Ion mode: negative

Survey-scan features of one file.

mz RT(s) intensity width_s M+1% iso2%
305.857 1086 1.0e1 4 - -
101.939 1086 2.2e1 2 - -
722.586 1086 1.0e1 2 - -
574.689 1086 1.0e1 8 - -
183.017 1087 1.3e1 7 - -
493.720 1087 1.2e1 3 - -
134.985 1087 9.1e0 4 - -
610.655 1087 9.1e0 3 - -
622.662 1087 7.4e0 5 - -
174.876 1087 3.5e1 6 - -
125.873 1087 1.2e1 2 - -
289.793 1087 1.1e1 5 - -
671.629 1088 2.0e1 3 - -
136.863 1088 1.3e1 3 - -
330.792 1088 1.0e1 4 - -
722.565 1088 9.1e0 3 - -
217.858 1089 5.3e1 6 - -
334.783 1089 2.9e1 5 - -
134.872 1089 1.6e1 3 - -
163.843 1089 1.2e1 6 - -
230.865 1089 8.1e0 5 - -
318.789 1089 7.1e0 5 - -
322.766 1089 5.4e0 5 - -
537.693 1090 1.8e1 3 - -
129.882 1090 1.3e1 8 - -
186.878 1090 1.1e1 5 - -
116.929 1091 1.7e1 4 - -
126.885 1091 1.3e1 5 - -
224.820 1091 6.5e0 5 - -
103.918 1091 2.4e1 13 - -
414.743 1092 8.3e0 3 - -
646.648 1092 8.1e0 3 - -
174.965 1092 5.1e0 3 - -
570.715 1092 2.4e1 3 - -
183.015 1092 1.5e1 3 - -
571.692 1092 8.1e0 3 - -
263.868 1093 5.6e1 4 - -
566.675 1093 1.1e1 3 - -
403.783 1093 6.1e0 3 - -
424.783 1094 1.7e1 5 - -
134.868 1094 1.6e1 6 - -
442.745 1094 4.1e0 6 - -
132.866 1094 1.3e1 3 - -
207.831 1094 7.1e0 4 - -
217.862 1095 4.6e1 9 - -
130.886 1095 9.1e0 5 - -
160.888 1095 8.5e0 5 - -
115.918 1095 7.1e0 10 - -
126.880 1095 6.1e0 5 - -
720.581 1095 4.1e0 3 - -
609.625 1095 4.1e0 4 - -
180.898 1095 1.8e1 3 - -
496.708 1095 1.1e1 3 - -
116.929 1096 1.0e1 7 - -
117.935 1096 8.8e0 5 - -
152.898 1097 3.0e1 9 - -
352.847 1097 2.2e1 3 - -
658.650 1097 9.1e0 7 - -
110.942 1097 4.1e0 5 - -
146.936 1097 5.1e1 15 - -
414.745 1097 1.2e1 4 - -
134.865 1097 1.1e1 11 - -
716.605 1098 1.2e1 4 - -
188.936 1098 4.1e0 3 - -
130.891 1099 8.1e0 4 - -
136.907 1099 1.3e1 5 - -
132.868 1099 1.1e1 4 - -
101.942 1099 1.0e1 4 - -
757.592 1099 3.0e0 4 - -
105.934 1100 1.3e1 5 - -
100.931 1100 6.1e0 3 - -
135.892 1100 5.1e0 4 - -
150.914 1101 8.1e0 8 - -
146.877 1101 5.1e0 5 - -
180.898 1101 1.3e1 2 - -
162.985 1101 9.1e0 3 - -
525.699 1101 8.1e0 6 - -
134.987 1101 7.1e0 7 - -
263.866 1102 3.1e1 5 - -
424.780 1102 2.1e1 3 - -
426.752 1102 3.0e0 3 - -
129.885 1103 9.1e0 4 - -
260.851 1103 5.1e0 5 - -
114.951 1103 4.1e0 3 - -
262.861 1103 3.2e1 3 - -
136.868 1103 5.1e0 6 - -
453.786 1104 1.2e1 5 - -
446.734 1104 3.0e0 3 - -
541.712 1104 1.3e1 3 - -
352.860 1104 9.1e0 8 - -
522.726 1104 5.1e0 5 - -
118.939 1104 5.0e0 6 - -
156.896 1105 7.1e0 4 - -
115.926 1105 6.1e0 6 - -
164.894 1105 8.5e0 4 - -
172.870 1105 7.6e0 4 - -
572.686 1105 3.0e0 3 - -
609.708 1105 3.0e0 3 - -
136.912 1106 7.5e0 4 - -
542.728 1106 5.1e0 4 - -
